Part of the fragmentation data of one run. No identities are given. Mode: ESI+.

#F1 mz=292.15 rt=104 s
[130.9321,21] / [178.1837,20] / [230.1563,28]
[257.0671,21] / [274.1113,26] / [274.1443,100]

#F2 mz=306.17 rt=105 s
[118.0133,1] / [126.9397,1] / [306.1701,100]

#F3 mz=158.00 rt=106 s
[78.9972,10] / [97.0077,33] / [106.9920,48]
[125.0025,100]

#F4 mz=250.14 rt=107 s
[176.1068,2] / [185.9265,1] / [188.1266,1]
[203.9377,1] / [204.1385,1] / [206.1171,1]
[214.1236,1] / [226.9546,5] / [232.0967,3]
[232.1337,5] / [250.1435,100]

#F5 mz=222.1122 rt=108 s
[91.0540,5] / [118.0411,1] / [119.0491,22]
[135.0437,8] / [163.0392,18] / [163.0751,1]
[165.1687,1] / [175.1300,1] / [176.1065,2]
[178.1227,26] / [204.0643,1] / [204.1011,3]
[204.1381,5] / [222.1126,100]

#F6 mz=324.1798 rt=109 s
[252.1230,3] / [278.1059,1] / [280.1907,2]
[288.1222,1] / [306.0638,1] / [306.0967,1]
[306.1410,2] / [306.1717,3] / [307.1279,2]
[324.1802,100]

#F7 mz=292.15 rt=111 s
[91.9286,24] / [232.1336,40] / [246.1492,36]
[250.1483,24] / [274.1090,41] / [274.1440,100]

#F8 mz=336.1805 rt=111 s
[108.8591,1] / [126.0562,1] / [132.9178,1]
[166.1219,1] / [276.1260,1] / [318.1016,1]
[318.1403,2] / [336.1806,100]

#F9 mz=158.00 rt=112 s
[78.9973,11] / [97.0077,37] / [106.9920,53]
[125.0026,100]

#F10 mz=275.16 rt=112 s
[139.0866,100] / [140.0706,5] / [154.0863,29]
[163.0864,31] / [181.0972,50] / [183.1132,7]
[201.1235,8] / [215.1392,17] / [233.1495,23]

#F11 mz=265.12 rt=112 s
[81.0698,1] / [97.0647,1] / [101.0598,3]
[117.0696,1] / [149.0961,1] / [159.0802,1]
[174.0788,2] / [175.0868,2] / [203.1174,1]
[229.0972,7] / [235.0364,1] / [247.0811,1]
[247.1079,25] / [247.1454,4] / [265.1189,100]

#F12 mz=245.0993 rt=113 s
[81.0335,2] / [93.0700,2] / [140.0514,2]
[142.0501,2] / [181.0862,2] / [201.1022,3]
[201.9490,2] / [211.9441,2] / [245.0992,100]

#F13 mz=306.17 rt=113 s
[91.9286,1] / [96.0810,1] / [152.0708,1]
[176.0267,1] / [214.0717,1] / [246.1489,1]
[274.1444,1] / [288.1242,1] / [288.1586,3]
[306.1698,100]

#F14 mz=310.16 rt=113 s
[90.8803,1] / [140.0822,1] / [157.0977,1]
[211.1189,1] / [218.0814,1] / [222.1293,1]
[232.0966,1] / [238.1050,1] / [264.0839,2]
[264.1278,2] / [264.1591,3] / [266.1274,1]
[274.1069,2] / [292.0816,5] / [292.1208,3]
[292.1577,1] / [292.1908,1] / [293.1141,2]
[310.1640,100]

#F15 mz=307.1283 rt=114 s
[245.1283,8] / [261.1232,2] / [263.1377,1]
[271.1091,5] / [289.1183,23] / [289.1531,4]
[307.1285,100]

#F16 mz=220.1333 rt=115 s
[90.0548,1] / [146.0964,1] / [147.1040,1]
[174.0914,2] / [174.1276,2] / [176.1068,1]
[184.0956,1] / [196.9409,1] / [202.0868,1]
[202.1055,1] / [202.1224,3] / [220.1331,100]

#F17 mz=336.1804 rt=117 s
[155.0816,1] / [159.0819,1] / [160.0967,6]
[291.1339,1] / [318.0992,1] / [318.1377,1]
[318.1721,2] / [319.1289,2] / [336.1804,100]

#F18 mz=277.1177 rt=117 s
[93.0699,1] / [95.0496,1] / [107.0492,1]
[131.0855,1] / [187.1111,1] / [213.1023,7]
[215.1188,1] / [216.1367,1] / [231.1140,10]
[231.1340,1] / [232.0968,1] / [233.1289,3]
[235.1698,3] / [241.1329,1] / [242.0798,1]
[249.0868,1] / [249.1234,1] / [259.0693,1]
[259.1080,9] / [259.1435,4] / [260.1277,3]
[277.1183,100]

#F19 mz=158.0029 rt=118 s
[78.9973,10] / [97.0077,35] / [106.9920,50]
[125.0026,100]

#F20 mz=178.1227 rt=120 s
[91.0543,12] / [119.0492,37] / [178.1227,100]

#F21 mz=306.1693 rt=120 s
[96.0808,2] / [190.0864,1] / [228.1397,1]
[243.1349,1] / [246.1483,1] / [247.0718,1]
[256.1348,1] / [262.1812,1] / [267.9983,1]
[270.1480,1] / [271.0795,1] / [274.1439,2]
[278.1723,1] / [288.1613,1] / [289.1182,1]
[306.1698,100]

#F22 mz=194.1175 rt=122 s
[107.0491,3] / [135.0441,40] / [147.1170,5]
[166.0867,2] / [176.1071,5] / [194.1175,100]

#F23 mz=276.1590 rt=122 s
[126.0549,1] / [168.0651,3] / [230.0838,1]
[230.1180,1] / [232.1324,1] / [234.9522,1]
[241.0722,1] / [241.1069,1] / [258.0388,3]
[258.1129,1] / [258.1502,1] / [259.1445,1]
[263.9914,1] / [276.1592,100]

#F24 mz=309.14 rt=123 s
[124.1121,42] / [184.1331,11] / [220.0982,4]
[246.1127,6] / [249.1251,6] / [261.1344,15]
[263.1016,5] / [263.1391,10] / [273.0863,5]
[273.1162,7] / [291.0972,33] / [291.1336,100]
[291.1688,10]

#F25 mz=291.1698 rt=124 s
[255.1490,5] / [273.1266,4] / [273.1595,90]
[274.1425,4] / [291.1707,100]

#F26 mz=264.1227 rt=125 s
[150.1279,1] / [160.1121,3] / [218.1177,4]
[220.1329,1] / [222.1129,2] / [228.1022,1]
[246.1123,11] / [246.1480,2] / [264.1227,100]

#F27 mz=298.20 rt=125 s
[80.0497,7] / [83.0857,8] / [88.0394,8]
[95.0855,3] / [109.1013,2] / [126.0550,22]
[137.0960,9] / [168.1020,23] / [170.1174,3]
[186.1126,53] / [193.1587,3] / [234.0771,2]
[240.1587,6] / [262.1062,3] / [280.0826,7]
[280.1198,3] / [280.1588,5] / [280.1897,37]
[298.2007,100]

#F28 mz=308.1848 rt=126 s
[202.0852,1] / [212.1437,1] / [216.1014,1]
[234.1137,1] / [244.0954,1] / [262.1073,1]
[263.1011,1] / [264.1621,1] / [272.1295,1]
[272.1691,1] / [290.0678,1] / [290.1044,3]
[290.1420,3] / [290.1760,2] / [291.0983,1]
[291.1332,1] / [308.1852,100]

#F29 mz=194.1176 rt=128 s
[107.0492,3] / [135.0441,42] / [148.1121,3]
[176.1070,9] / [194.1176,100]

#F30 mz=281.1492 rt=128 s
[122.0713,3] / [123.0793,3] / [219.1132,1]
[235.1433,2] / [245.1287,17] / [263.1035,2]
[263.1399,20] / [264.1228,2] / [281.1501,100]

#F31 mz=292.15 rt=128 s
[96.0806,24] / [176.0917,20] / [206.1173,7]
[218.1180,9] / [228.1383,10] / [230.1174,8]
[231.1522,7] / [232.0974,12] / [246.1123,24]
[246.1492,19] / [256.0968,8] / [256.1333,20]
[274.1098,25] / [274.1442,100] / [274.1804,9]

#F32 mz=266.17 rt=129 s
[138.1279,10] / [150.0777,5] / [176.1071,6]
[188.0707,15] / [198.1124,6] / [202.0860,17]
[204.1025,20] / [206.1544,4] / [220.0971,12]
[220.1337,4] / [222.1132,11] / [230.0808,16]
[248.0546,7] / [248.0631,5] / [248.0909,100]
[248.1282,23] / [248.1650,12]

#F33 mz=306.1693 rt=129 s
[111.0806,1] / [158.0967,1] / [186.0915,1]
[190.1231,1] / [194.1185,1] / [206.1189,1]
[225.0750,1] / [243.1344,1] / [246.1478,1]
[254.7777,1] / [262.1811,1] / [264.2293,1]
[270.1495,1] / [271.0800,1] / [288.1271,1]
[288.1626,1] / [306.1700,100]

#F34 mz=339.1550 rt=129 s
[111.0442,4] / [207.1131,1] / [229.0858,1]
[275.1009,3] / [275.1370,4] / [277.1179,2]
[293.1117,4] / [293.1492,3] / [294.0950,1]
[295.2011,3] / [303.1015,2] / [303.1339,7]
[321.1070,9] / [321.1442,33] / [321.1820,2]
[322.1279,5] / [339.1558,100]

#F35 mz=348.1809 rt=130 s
[99.0442,1] / [119.0725,1] / [162.9331,1]
[175.0753,1] / [205.0874,1] / [221.0821,1]
[227.2848,1] / [249.0762,1] / [267.0855,2]
[277.0694,2] / [304.1621,1] / [313.0908,3]
[313.1249,1] / [330.1010,2] / [330.1386,4]
[330.1744,1] / [331.1315,1] / [348.1816,100]

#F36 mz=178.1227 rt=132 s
[91.0543,12] / [119.0492,39] / [178.1226,100]

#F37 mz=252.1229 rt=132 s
[104.1070,7] / [206.0821,5] / [206.1172,5]
[234.1126,100] / [234.1499,4] / [252.1227,41]

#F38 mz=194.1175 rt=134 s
[107.0492,3] / [135.0441,40] / [148.1121,7]
[176.1072,13] / [194.1176,100]

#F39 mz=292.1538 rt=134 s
[96.0808,4] / [110.0964,2] / [119.0857,1]
[176.1436,2] / [180.1015,1] / [228.1028,1]
[228.1384,1] / [232.0959,1] / [246.1134,1]
[246.1485,2] / [256.1338,1] / [274.1096,2]
[274.1439,11] / [274.1785,1] / [275.1385,1]
[292.1545,100]

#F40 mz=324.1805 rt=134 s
[260.0915,1] / [260.1284,1] / [260.1650,1]
[278.1006,1] / [288.0867,1] / [288.1268,1]
[306.0955,3] / [306.1378,3] / [306.1717,1]
[306.2033,1] / [307.1280,2] / [324.1804,100]

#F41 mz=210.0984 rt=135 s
[151.0392,2] / [164.0702,1] / [165.0544,1]
[166.0725,1] / [166.0859,1] / [186.9652,2]
[192.0654,2] / [192.1015,5] / [192.1373,1]
[193.0719,2] / [194.0668,3] / [195.0750,16]
[210.0981,100]

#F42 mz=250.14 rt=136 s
[135.0920,1] / [160.1118,1] / [162.0911,1]
[169.1219,3] / [175.1355,1] / [176.0702,1]
[176.1064,1] / [190.1227,1] / [191.0698,1]
[203.9388,1] / [204.1019,2] / [204.1387,2]
[205.0968,1] / [206.1177,2] / [208.0356,1]
[214.0863,1] / [214.1222,1] / [226.9546,1]
[232.0964,12] / [232.1332,5] / [232.1523,2]
[250.1436,100]

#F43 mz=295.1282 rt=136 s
[83.0492,2] / [109.0646,2] / [124.0759,2]
[145.1004,2] / [149.0962,2] / [159.0815,2]
[161.0961,2] / [189.0904,2] / [190.0877,2]
[218.0815,2] / [231.1133,4] / [232.0963,2]
[233.1291,10] / [249.1213,6] / [250.1071,4]
[259.1065,5] / [260.0910,2] / [277.0874,2]
[277.1176,29] / [277.1539,7] / [278.1025,5]
[295.1282,100]

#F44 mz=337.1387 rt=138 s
[95.0489,2] / [137.0591,1] / [180.1022,1]
[273.1192,3] / [275.1394,4] / [277.1177,3]
[291.0946,2] / [291.1322,5] / [292.1391,3]
[293.1488,3] / [301.1185,8] / [319.0905,3]
[319.1284,30] / [319.1655,3] / [320.1131,4]
[337.1388,100]

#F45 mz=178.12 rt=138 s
[91.0542,12] / [119.0492,37] / [160.1123,2]
[178.1226,100]

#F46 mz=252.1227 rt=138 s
[234.1124,100] / [252.1229,24]

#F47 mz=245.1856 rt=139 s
[96.0808,6] / [114.0913,77] / [132.1019,25]
[227.1755,14] / [228.1594,78] / [245.1860,100]

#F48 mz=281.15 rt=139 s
[124.0762,1] / [193.1337,3] / [207.1134,2]
[217.0844,1] / [217.1336,3] / [219.1145,1]
[219.1492,1] / [235.1081,2] / [235.1444,3]
[237.1239,3] / [245.1286,7] / [263.1040,6]
[263.1389,23] / [264.1227,2] / [281.1503,100]

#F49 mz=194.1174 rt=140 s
[107.0490,3] / [135.0440,31] / [136.0754,2]
[148.1120,4] / [176.1070,14] / [176.1428,3]
[194.1176,100]

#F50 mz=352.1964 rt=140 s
[83.0493,10] / [85.0285,40] / [88.0758,8]
[97.0649,22] / [111.0439,8] / [112.0757,8]
[113.0600,6] / [125.0596,9] / [130.0863,5]
[143.0703,33] / [160.0971,10] / [174.1125,100]
[192.1232,8] / [334.1361,7] / [334.1894,14]
[335.1229,5]

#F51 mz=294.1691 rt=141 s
[99.0440,1] / [208.1320,1] / [230.1182,1]
[234.1497,1] / [248.0919,1] / [248.1624,1]
[250.1787,1] / [258.1130,1] / [276.0874,3]
[276.1232,3] / [276.1603,2] / [277.1185,1]
[294.1696,100]

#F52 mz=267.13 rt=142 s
[151.0869,2] / [177.1385,3] / [189.1035,6]
[199.1153,3] / [203.1177,3] / [205.1332,2]
[221.1283,4] / [231.1126,4] / [249.1235,46]
[249.1611,2] / [250.1070,3] / [267.1339,100]

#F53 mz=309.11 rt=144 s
[119.0858,6] / [175.0744,6] / [228.0651,6]
[232.0967,7] / [245.1271,9] / [246.0765,6]
[246.1117,7] / [247.1434,8] / [263.1043,10]
[263.1393,11] / [273.0854,6] / [273.1225,17]
[274.0704,6] / [274.1068,6] / [291.0975,39]
[291.1331,100] / [291.1676,7] / [292.0812,14]
[292.1180,14] / [309.1113,49]

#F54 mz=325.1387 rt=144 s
[81.0337,15] / [83.0494,5] / [124.0758,7]
[152.0708,5] / [163.0427,13] / [166.0862,5]
[173.0963,5] / [215.0703,5] / [220.0975,4]
[237.0880,4] / [261.1256,10] / [262.1078,6]
[265.1193,5] / [279.1327,8] / [280.1169,5]
[289.1150,11] / [290.1008,6] / [307.0911,3]
[307.1284,45] / [307.1661,7] / [308.1105,10]
[325.1381,100]

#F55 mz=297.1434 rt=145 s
[93.0699,2] / [107.0851,2] / [109.0649,3]
[124.0756,10] / [179.1178,3] / [188.1072,3]
[189.0901,2] / [191.0702,2] / [216.1014,6]
[223.1082,3] / [233.0811,5] / [235.1086,9]
[235.1435,6] / [251.1029,4] / [251.1392,5]
[261.1239,15] / [262.1068,4] / [279.0955,9]
[279.1333,26] / [279.1721,3] / [280.1182,7]
[297.1436,100]

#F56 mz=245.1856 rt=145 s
[96.0808,7] / [114.0914,72] / [115.0754,4]
[132.1019,22] / [227.1753,14] / [228.1595,73]
[245.1860,100]

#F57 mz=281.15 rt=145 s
[95.0491,1] / [192.1007,1] / [193.1332,4]
[207.1148,3] / [217.1337,2] / [219.1488,3]
[227.1180,2] / [235.1085,2] / [235.1437,3]
[237.1240,2] / [245.1285,13] / [263.1036,3]
[263.1388,22] / [264.0875,1] / [281.1496,100]

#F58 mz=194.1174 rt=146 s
[80.0496,2] / [107.0491,2] / [135.0440,39]
[148.1121,5] / [166.0860,2] / [176.1070,16]
[176.1431,10] / [194.1176,100]

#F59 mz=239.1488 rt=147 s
[89.0598,100] / [133.0859,43] / [177.1124,4]
[239.1473,12]

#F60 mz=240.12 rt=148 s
[89.0598,61] / [90.0631,38] / [99.0440,6]
[133.0859,17] / [134.0892,26] / [147.0674,6]
[152.0705,9] / [166.0863,40] / [176.0709,5]
[176.1070,37] / [178.1230,16] / [180.1011,3]
[194.1169,7] / [204.1019,67] / [222.0795,7]
[222.1124,60] / [222.1458,7] / [240.1230,100]

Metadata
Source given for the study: environmental samples
Instrument: Q Exactive
Run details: material: coral reef seawater dissolved organic matter; extract: PPL solid phase extraction; setting: coral reef
Title: Coral Reef DOM - HRAMP
MassIVE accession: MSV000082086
